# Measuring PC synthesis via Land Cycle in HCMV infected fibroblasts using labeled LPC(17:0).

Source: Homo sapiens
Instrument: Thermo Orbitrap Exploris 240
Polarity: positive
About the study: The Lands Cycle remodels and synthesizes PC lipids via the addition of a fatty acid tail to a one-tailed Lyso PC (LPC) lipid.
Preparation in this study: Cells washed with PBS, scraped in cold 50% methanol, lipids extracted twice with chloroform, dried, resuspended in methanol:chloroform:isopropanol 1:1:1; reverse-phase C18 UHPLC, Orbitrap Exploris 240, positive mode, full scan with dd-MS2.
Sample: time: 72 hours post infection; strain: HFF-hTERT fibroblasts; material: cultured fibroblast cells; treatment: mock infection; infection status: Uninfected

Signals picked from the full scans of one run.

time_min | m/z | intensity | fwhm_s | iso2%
1.47 | 832.4853 | 5.9e4 | 13 | -
1.47 | 929.3711 | 5.9e4 | 10 | -
1.47 | 1301.1126 | 5.8e4 | 7 | -
1.47 | 577.6268 | 5.8e4 | 20 | -
1.47 | 789.6389 | 5.7e4 | 8 | -
1.47 | 844.3938 | 5.6e4 | 10 | -
1.47 | 1332.1247 | 5.5e4 | 8 | -
1.47 | 695.5407 | 5.0e4 | 12 | -
1.47 | 610.5634 | 4.9e4 | 10 | -
1.47 | 793.9537 | 4.9e4 | 7 | 102
1.47 | 1350.1941 | 4.8e4 | 6 | -
1.47 | 1095.3334 | 4.8e4 | 8 | -
1.47 | 720.5626 | 4.7e4 | 15 | -
1.48 | 1333.0867 | 1.0e5 | 8 | -
1.48 | 981.3390 | 9.6e4 | 7 | -
1.48 | 1041.2948 | 8.1e4 | 9 | -
1.48 | 432.2803 | 7.7e4 | 16 | -
1.48 | 950.3996 | 7.5e4 | 14 | -
1.48 | 749.5047 | 7.3e4 | 10 | -
1.48 | 869.4157 | 7.2e4 | 7 | -
1.48 | 604.5723 | 6.7e4 | 12 | -
1.48 | 1066.3176 | 6.7e4 | 12 | -
1.48 | 1043.2919 | 5.8e4 | 14 | -
1.48 | 370.2588 | 5.6e4 | 13 | -
1.48 | 1322.2137 | 5.0e4 | 7 | -
1.48 | 747.5083 | 4.7e4 | 14 | -
1.48 | 1328.1306 | 4.7e4 | 9 | -
1.50 | 811.4576 | 1.7e5 | 15 | -
1.50 | 664.5279 | 9.5e4 | 10 | -
1.50 | 751.5020 | 7.6e4 | 10 | -
1.50 | 600.6516 | 7.4e4 | 12 | -
1.50 | 800.5121 | 6.8e4 | 12 | -
1.50 | 455.7185 | 6.5e4 | 11 | -
1.50 | 1012.3520 | 5.0e4 | 13 | -
1.50 | 1103.2477 | 4.9e4 | 6 | -
1.50 | 1039.2978 | 4.8e4 | 9 | -
1.51 | 807.4634 | 2.0e5 | 13 | -
1.51 | 573.6327 | 9.4e4 | 12 | -
1.51 | 801.5465 | 8.2e4 | 10 | -
1.51 | 778.5211 | 7.1e4 | 11 | -
1.51 | 954.3201 | 6.2e4 | 12 | -
1.51 | 894.4377 | 6.2e4 | 11 | -
1.51 | 838.4761 | 6.1e4 | 9 | -
1.51 | 1364.1001 | 5.9e4 | 12 | -
1.51 | 476.3065 | 5.8e4 | 14 | -
1.51 | 1303.1087 | 5.7e4 | 8 | -
1.51 | 1008.3577 | 5.7e4 | 16 | -
1.51 | 564.3590 | 5.5e4 | 19 | -
1.51 | 1014.3489 | 5.2e4 | 10 | -
1.51 | 1298.1536 | 4.9e4 | 8 | -
1.52 | 388.2542 | 9.3e4 | 10 | -
1.52 | 954.3931 | 6.5e4 | 11 | -
1.52 | 285.1308 | 6.0e4 | 16 | -
1.52 | 426.7758 | 5.4e4 | 21 | -
1.52 | 798.4156 | 5.3e4 | 25 | -
1.52 | 662.6040 | 5.1e4 | 12 | -
1.54 | 229.1046 | 2.7e5 | 15 | -
1.54 | 283.1750 | 1.4e5 | 17 | -
1.54 | 257.0995 | 7.3e4 | 17 | -
1.54 | 861.5012 | 4.8e4 | 12 | -
1.56 | 217.1046 | 1.2e5 | 12 | -
1.56 | 327.2012 | 8.7e4 | 21 | -
1.56 | 453.3434 | 5.7e4 | 15 | -
1.58 | 425.0842 | 1.8e5 | 31 | -
1.58 | 514.1400 | 6.8e4 | 16 | -
1.58 | 372.2744 | 5.0e4 | 15 | -
1.59 | 520.1688 | 2.1e5 | 26 | -
1.59 | 231.1202 | 6.9e4 | 18 | -
1.61 | 353.2223 | 1.6e5 | 20 | -
1.61 | 259.1323 | 7.6e4 | 14 | -
1.61 | 289.1621 | 6.1e4 | 14 | -
1.61 | 239.0889 | 6.1e4 | 15 | -
1.61 | 371.2985 | 5.9e4 | 12 | -
1.61 | 823.4376 | 5.1e4 | 12 | -
1.62 | 211.0941 | 8.8e4 | 18 | -
1.62 | 685.2838 | 5.6e4 | 16 | -
1.63 | 413.2661 | 1.2e5 | 23 | -
1.65 | 321.0944 | 1.0e5 | 21 | -
1.65 | 227.0863 | 4.8e4 | 16 | -
1.66 | 470.1137 | 1.8e5 | 21 | -
1.66 | 287.1464 | 1.4e5 | 23 | -
1.66 | 243.1203 | 6.0e4 | 10 | -
1.66 | 335.1254 | 4.7e4 | 18 | -
1.67 | 513.1366 | 2.1e5 | 22 | -
1.67 | 370.2951 | 1.6e5 | 20 | -
1.67 | 639.1706 | 5.8e4 | 9 | -
1.69 | 331.2090 | 5.8e5 | 12 | -
1.69 | 661.1522 | 3.3e5 | 24 | -
1.69 | 345.1884 | 5.9e4 | 12 | -
1.70 | 309.2270 | 2.8e5 | 25 | -
1.70 | 315.1777 | 1.8e5 | 16 | -
1.70 | 389.2509 | 1.6e5 | 10 | -
1.70 | 226.9514 | 9.3e4 | 20 | -
1.70 | 368.2724 | 6.7e4 | 7 | -
1.70 | 372.2434 | 6.0e4 | 6 | -
1.70 | 271.1515 | 5.8e4 | 13 | -
1.70 | 796.4186 | 5.3e4 | 17 | -
1.72 | 597.2033 | 4.1e5 | 21 | -
1.72 | 613.1739 | 1.5e5 | 30 | -
1.72 | 241.1046 | 1.1e5 | 19 | -
1.72 | 233.0784 | 1.0e5 | 16 | -
1.72 | 257.1359 | 9.7e4 | 15 | -
1.72 | 227.1253 | 6.3e4 | 12 | -
1.72 | 333.1308 | 5.7e4 | 13 | -
1.72 | 639.1082 | 5.1e4 | 8 | -
1.73 | 266.1725 | 2.3e5 | 20 | -
1.73 | 440.3218 | 6.1e4 | 5 | -
1.74 | 309.1266 | 6.4e4 | 14 | -
1.76 | 622.1633 | 5.9e4 | 8 | -
1.77 | 486.3635 | 1.7e5 | 25 | -
1.77 | 250.1777 | 1.5e5 | 14 | -
1.77 | 317.1738 | 1.5e5 | 26 | -
1.77 | 448.2960 | 8.3e4 | 7 | -
1.77 | 223.1305 | 8.2e4 | 5 | -
1.77 | 310.2305 | 7.4e4 | 10 | -
1.77 | 475.1496 | 7.2e4 | 7 | -
1.78 | 251.1253 | 8.6e4 | 9 | -
1.78 | 269.1358 | 7.8e4 | 12 | -
1.78 | 283.1513 | 6.6e4 | 7 | -
1.78 | 267.1201 | 5.2e4 | 15 | -
1.80 | 281.1745 | 7.8e4 | 11 | -
1.80 | 444.3434 | 7.7e4 | 5 | -
1.80 | 227.0912 | 5.4e4 | 7 | -
1.81 | 386.2901 | 1.3e5 | 21 | -
1.81 | 267.1566 | 7.5e4 | 15 | -
1.82 | 656.1970 | 4.4e5 | 24 | -
1.82 | 505.3344 | 3.6e5 | 10 | -
1.82 | 447.1284 | 2.0e5 | 12 | -
1.82 | 277.1781 | 1.8e5 | 12 | -
1.82 | 705.1782 | 1.6e5 | 20 | -
1.82 | 700.2228 | 1.4e5 | 28 | -
1.82 | 216.9226 | 1.4e5 | 20 | -
1.82 | 225.1097 | 1.3e5 | 9 | -
1.82 | 687.1996 | 1.1e5 | 15 | -
1.82 | 897.2195 | 1.1e5 | 7 | -
1.84 | 447.2928 | 3.8e5 | 11 | -
1.84 | 853.1936 | 1.7e5 | 12 | -
1.84 | 282.2038 | 1.6e5 | 12 | -
1.84 | 833.2400 | 1.4e5 | 25 | -
1.84 | 435.2353 | 1.2e5 | 5 | -
1.84 | 239.1253 | 7.1e4 | 14 | -
1.85 | 511.0998 | 1.2e5 | 15 | -
1.85 | 381.1672 | 1.2e5 | 12 | -
1.85 | 536.1649 | 1.0e5 | 9 | -
1.85 | 624.4659 | 8.0e4 | 8 | -
1.87 | 879.2090 | 4.0e5 | 25 | -
1.87 | 423.2142 | 1.6e5 | 32 | -
1.87 | 506.3382 | 1.1e5 | 8 | -
1.87 | 513.1173 | 9.4e4 | 19 | -
1.87 | 478.3157 | 6.9e4 | 9 | -
1.88 | 425.3108 | 5.1e5 | 28 | -
1.88 | 423.0476 | 3.2e5 | 5 | -
1.88 | 849.2414 | 3.1e5 | 12 | -
1.88 | 823.3134 | 1.9e5 | 11 | -
1.88 | 261.1096 | 1.9e5 | 13 | -
1.88 | 317.1358 | 1.8e5 | 8 | -
1.88 | 469.0719 | 1.4e5 | 7 | -
1.88 | 265.1409 | 1.0e5 | 18 | -
1.89 | 441.2246 | 3.3e5 | 5 | -
1.89 | 568.1445 | 2.4e5 | 15 | -
1.89 | 384.2956 | 2.2e5 | 21 | -
1.89 | 809.1676 | 1.9e5 | 7 | -
1.89 | 662.1557 | 1.6e5 | 18 | -
1.89 | 209.1170 | 1.2e5 | 16 | -
1.89 | 251.1254 | 7.2e4 | 13 | -
1.91 | 880.2125 | 2.5e5 | 22 | -
1.91 | 489.2246 | 2.0e5 | 25 | -
1.91 | 483.2716 | 1.2e5 | 28 | -
1.91 | 226.1801 | 9.6e4 | 12 | -
1.91 | 464.1550 | 8.5e4 | 31 | -
1.92 | 996.2541 | 5.4e5 | 22 | -
1.92 | 848.2380 | 5.2e5 | 20 | -
1.92 | 366.2637 | 3.7e5 | 7 | -
1.92 | 367.2689 | 3.6e5 | 26 | -
1.92 | 760.1860 | 3.6e5 | 15 | -
1.92 | 617.1259 | 3.2e5 | 16 | -
1.92 | 531.2416 | 3.1e5 | 25 | -
1.92 | 1041.2838 | 2.4e5 | 18 | -
1.92 | 237.0757 | 1.9e5 | 36 | -
1.92 | 274.2741 | 1.9e5 | 4 | -
1.92 | 387.0970 | 1.8e5 | 11 | -
1.92 | 431.0946 | 1.5e5 | 7 | -
1.92 | 426.3142 | 1.4e5 | 9 | -
1.92 | 440.3217 | 1.3e5 | 6 | -
1.92 | 777.4858 | 1.2e5 | 5 | -
1.92 | 809.4603 | 1.1e5 | 7 | -
1.92 | 639.1076 | 1.1e5 | 7 | -
1.92 | 209.0598 | 9.7e4 | 5 | -
1.92 | 253.1413 | 8.8e4 | 4 | -
1.92 | 404.1238 | 7.6e4 | 13 | -
1.92 | 807.4633 | 5.9e4 | 3 | -
1.93 | 483.3524 | 5.0e5 | 27 | -
1.93 | 612.1707 | 4.6e5 | 26 | -
1.93 | 780.4441 | 2.1e5 | 10 | -
1.93 | 311.1853 | 1.9e5 | 5 | -
1.93 | 484.2696 | 1.8e5 | 7 | -
1.93 | 343.1152 | 1.6e5 | 6 | -
1.93 | 237.1460 | 1.6e5 | 12 | -
1.93 | 367.1321 | 1.5e5 | 29 | -
1.93 | 281.1018 | 1.4e5 | 25 | -
